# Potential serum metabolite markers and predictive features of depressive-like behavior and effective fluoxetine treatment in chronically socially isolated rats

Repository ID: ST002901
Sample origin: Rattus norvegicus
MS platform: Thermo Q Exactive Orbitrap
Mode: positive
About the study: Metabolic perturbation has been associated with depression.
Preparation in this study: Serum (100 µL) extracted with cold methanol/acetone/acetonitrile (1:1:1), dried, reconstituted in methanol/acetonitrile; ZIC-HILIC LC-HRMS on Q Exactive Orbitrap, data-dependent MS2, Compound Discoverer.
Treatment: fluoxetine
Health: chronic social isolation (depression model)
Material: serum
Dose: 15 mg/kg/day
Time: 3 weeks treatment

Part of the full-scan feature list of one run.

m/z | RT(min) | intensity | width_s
201.9907 | 7.43 | 4.8e4 | 20
60.0807 | 7.43 | 4.5e4 | 17
294.2267 | 7.43 | 4.0e4 | 56
356.3515 | 7.43 | 3.9e4 | 60
71.0127 | 7.43 | 3.3e4 | 26
182.9848 | 7.49 | 1.2e6 | 67
118.1224 | 7.49 | 7.7e5 | 17
342.3357 | 7.49 | 7.4e5 | 23
233.1514 | 7.49 | 6.0e5 | 13
173.0806 | 7.49 | 4.8e5 | 10
144.1016 | 7.49 | 4.6e5 | 13
130.1588 | 7.49 | 4.5e5 | 60
366.3356 | 7.49 | 4.3e5 | 23
85.0281 | 7.49 | 4.3e5 | 13
370.3669 | 7.49 | 3.4e5 | 23
174.1485 | 7.49 | 2.3e5 | 13
524.3335 | 7.49 | 2.2e5 | 13
126.0217 | 7.49 | 2.0e5 | 17
83.0526 | 7.49 | 1.7e5 | 70
172.1692 | 7.49 | 1.5e5 | 13
85.0669 | 7.49 | 1.5e5 | 73
181.9880 | 7.49 | 1.4e5 | 66
134.1172 | 7.49 | 1.4e5 | 13
836.5369 | 7.49 | 1.2e5 | 37
228.1954 | 7.49 | 1.1e5 | 56
180.9894 | 7.49 | 1.1e5 | 60
184.9852 | 7.49 | 1.0e5 | 77
256.2992 | 7.49 | 1.0e5 | 73
798.5239 | 7.49 | 9.0e4 | 27
154.0860 | 7.49 | 8.8e4 | 26
100.1119 | 7.49 | 8.6e4 | 40
274.1643 | 7.49 | 8.5e4 | 43
240.1055 | 7.49 | 8.2e4 | 23
224.1277 | 7.49 | 8.0e4 | 27
125.1071 | 7.49 | 7.0e4 | 53
141.9831 | 7.49 | 6.9e4 | 40
162.1121 | 7.49 | 6.3e4 | 20
76.0393 | 7.49 | 6.0e4 | 110
81.0472 | 7.49 | 5.8e4 | 26
239.1483 | 7.49 | 5.3e4 | 46
212.1489 | 7.49 | 5.0e4 | 56
242.1025 | 7.49 | 3.3e4 | 20
136.1118 | 7.49 | 3.1e4 | 30
110.0199 | 7.54 | 1.0e6 | 87
335.0209 | 7.54 | 3.7e5 | 13
810.5256 | 7.54 | 3.6e5 | 13
414.9777 | 7.54 | 3.6e5 | 13
114.0912 | 7.54 | 2.2e5 | 56
99.0915 | 7.54 | 2.1e5 | 13
258.1342 | 7.54 | 1.9e5 | 27
122.0962 | 7.54 | 1.9e5 | 46
194.1171 | 7.54 | 1.7e5 | 46
838.5554 | 7.54 | 1.2e5 | 17
125.0707 | 7.54 | 1.0e5 | 60
85.0840 | 7.54 | 1.0e5 | 87
129.1020 | 7.54 | 9.1e4 | 56
210.1121 | 7.54 | 8.0e4 | 40
61.0479 | 7.54 | 7.3e4 | 93
198.0757 | 7.54 | 7.0e4 | 13
151.0963 | 7.54 | 7.0e4 | 60
303.1905 | 7.54 | 6.6e4 | 27
139.1115 | 7.54 | 6.2e4 | 26
153.1019 | 7.54 | 5.3e4 | 36
106.0524 | 7.54 | 5.2e4 | 186
137.9982 | 7.54 | 4.3e4 | 33
109.0758 | 7.54 | 4.3e4 | 17
103.9551 | 7.54 | 4.2e4 | 40
146.0809 | 7.54 | 3.9e4 | 43
195.1127 | 7.54 | 2.9e4 | 30
92.0367 | 7.54 | 2.8e4 | 33
229.1178 | 7.60 | 1.5e6 | 13
476.2761 | 7.60 | 6.5e5 | 20
459.2495 | 7.60 | 5.0e5 | 23
332.2430 | 7.60 | 4.1e5 | 13
413.1404 | 7.60 | 2.5e5 | 10
220.0996 | 7.60 | 2.3e5 | 20
171.1489 | 7.60 | 1.8e5 | 70
155.1176 | 7.60 | 1.7e5 | 13
296.0789 | 7.60 | 1.7e5 | 20
184.1329 | 7.60 | 1.3e5 | 17
401.2023 | 7.60 | 9.9e4 | 13
145.0493 | 7.60 | 8.2e4 | 83
179.1176 | 7.60 | 8.1e4 | 13
138.0911 | 7.60 | 6.9e4 | 60
205.0168 | 7.60 | 5.9e4 | 99
130.0609 | 7.60 | 5.4e4 | 33
124.0868 | 7.60 | 4.7e4 | 63
200.1277 | 7.65 | 5.2e5 | 13
254.0686 | 7.65 | 4.3e5 | 10
146.0597 | 7.65 | 2.8e5 | 13
123.0852 | 7.65 | 2.8e5 | 60
435.2495 | 7.65 | 2.2e5 | 16
302.1951 | 7.65 | 2.2e5 | 26
190.1434 | 7.65 | 2.0e5 | 13
156.0652 | 7.65 | 1.9e5 | 20
441.2388 | 7.65 | 1.7e5 | 16
162.0580 | 7.65 | 1.2e5 | 16
131.5333 | 7.65 | 1.1e5 | 73
127.0863 | 7.65 | 9.5e4 | 30
139.0500 | 7.65 | 9.2e4 | 33
172.1327 | 7.65 | 8.7e4 | 16
287.2362 | 7.65 | 8.6e4 | 16
186.1121 | 7.65 | 7.9e4 | 16
223.1063 | 7.65 | 7.8e4 | 33
119.0894 | 7.65 | 7.4e4 | 70
152.0703 | 7.65 | 7.0e4 | 56
226.1070 | 7.65 | 6.5e4 | 20
257.1124 | 7.65 | 5.3e4 | 23
74.0963 | 7.71 | 1.2e6 | 40
222.0968 | 7.71 | 1.2e6 | 13
186.0757 | 7.71 | 9.8e5 | 13
123.0550 | 7.71 | 8.0e5 | 60
144.0653 | 7.71 | 6.3e5 | 13
128.0704 | 7.71 | 5.8e5 | 16
311.1593 | 7.71 | 5.6e5 | 16
156.1017 | 7.71 | 4.1e5 | 13
310.8891 | 7.71 | 2.8e5 | 13
264.1259 | 7.71 | 2.3e5 | 13
257.9315 | 7.71 | 2.0e5 | 16
259.9297 | 7.71 | 1.8e5 | 13
168.0652 | 7.71 | 1.7e5 | 16
417.2387 | 7.71 | 1.7e5 | 20
94.0650 | 7.71 | 1.6e5 | 13
124.0391 | 7.71 | 1.1e5 | 143
303.2309 | 7.71 | 1.1e5 | 13
330.2266 | 7.71 | 1.0e5 | 16
126.0659 | 7.71 | 1.0e5 | 26
180.1016 | 7.71 | 1.0e5 | 50
216.9052 | 7.71 | 9.7e4 | 13
180.0652 | 7.71 | 9.3e4 | 16
110.5216 | 7.71 | 9.1e4 | 96
428.2762 | 7.71 | 8.4e4 | 13
393.2387 | 7.71 | 8.0e4 | 16
79.0415 | 7.71 | 6.9e4 | 70
98.9840 | 7.71 | 5.2e4 | 20
447.3819 | 7.71 | 4.7e4 | 50
73.0760 | 7.76 | 4.3e5 | 13
256.1172 | 7.76 | 2.3e5 | 13
218.9032 | 7.76 | 7.8e4 | 13
83.0811 | 7.76 | 7.5e4 | 23
130.0861 | 7.82 | 5.1e5 | 56
492.3440 | 7.82 | 3.7e5 | 17
188.1277 | 7.82 | 3.4e5 | 17
158.1173 | 7.82 | 2.5e5 | 13
141.1132 | 7.82 | 1.9e5 | 56
141.1020 | 7.82 | 1.4e5 | 20
83.0399 | 7.82 | 1.1e5 | 113
304.2110 | 7.87 | 1.0e6 | 10
367.1491 | 7.87 | 9.8e5 | 13
371.3259 | 7.87 | 9.2e5 | 13
263.0953 | 7.87 | 5.6e5 | 13
143.1177 | 7.87 | 4.1e5 | 17
138.9950 | 7.87 | 4.0e5 | 30
361.2728 | 7.87 | 3.6e5 | 23
230.1378 | 7.87 | 1.9e5 | 10
180.0216 | 7.87 | 1.6e5 | 50
181.0141 | 7.87 | 1.2e5 | 80
140.0105 | 7.87 | 6.7e4 | 57
83.0757 | 7.87 | 6.0e4 | 23
101.0725 | 7.87 | 4.3e4 | 33
123.0803 | 7.87 | 4.3e4 | 53
222.0853 | 7.87 | 4.1e4 | 50
84.0572 | 7.93 | 1.5e6 | 113
85.0282 | 7.93 | 1.4e6 | 10
102.0660 | 7.93 | 1.4e6 | 67
144.1017 | 7.93 | 1.4e6 | 13
341.3041 | 7.93 | 1.1e6 | 20
159.0649 | 7.93 | 8.0e5 | 13
530.3232 | 7.93 | 5.0e5 | 10
154.9899 | 7.93 | 3.3e5 | 63
337.2729 | 7.93 | 3.1e5 | 17
126.0547 | 7.93 | 2.5e5 | 26
339.2884 | 7.93 | 2.1e5 | 20
566.4359 | 7.93 | 1.9e5 | 13
139.9876 | 7.93 | 1.7e5 | 30
875.5842 | 7.93 | 1.4e5 | 17
196.0164 | 7.93 | 1.4e5 | 30
130.5332 | 7.93 | 1.2e5 | 33
124.0999 | 7.93 | 9.6e4 | 36
82.0526 | 7.93 | 7.0e4 | 30
60.0806 | 7.93 | 7.0e4 | 33
137.9871 | 7.93 | 5.8e4 | 43
133.0619 | 7.93 | 4.9e4 | 23
144.9819 | 7.98 | 1.3e6 | 20
528.3077 | 7.98 | 7.2e5 | 10
313.2728 | 7.98 | 7.1e5 | 20
506.3231 | 7.98 | 6.1e5 | 13
508.3387 | 7.98 | 6.1e5 | 17
267.1697 | 7.98 | 5.9e5 | 13
240.2314 | 7.98 | 4.4e5 | 13
504.3060 | 7.98 | 4.3e5 | 13
496.3386 | 7.98 | 3.5e5 | 13
196.0967 | 7.98 | 2.6e5 | 13
157.1332 | 7.98 | 2.4e5 | 13
129.1384 | 7.98 | 2.2e5 | 20
510.3549 | 7.98 | 2.1e5 | 20
83.0514 | 7.98 | 1.8e5 | 20
83.0526 | 7.98 | 1.7e5 | 106
288.1797 | 7.98 | 1.1e5 | 17
318.1900 | 7.98 | 1.1e5 | 13
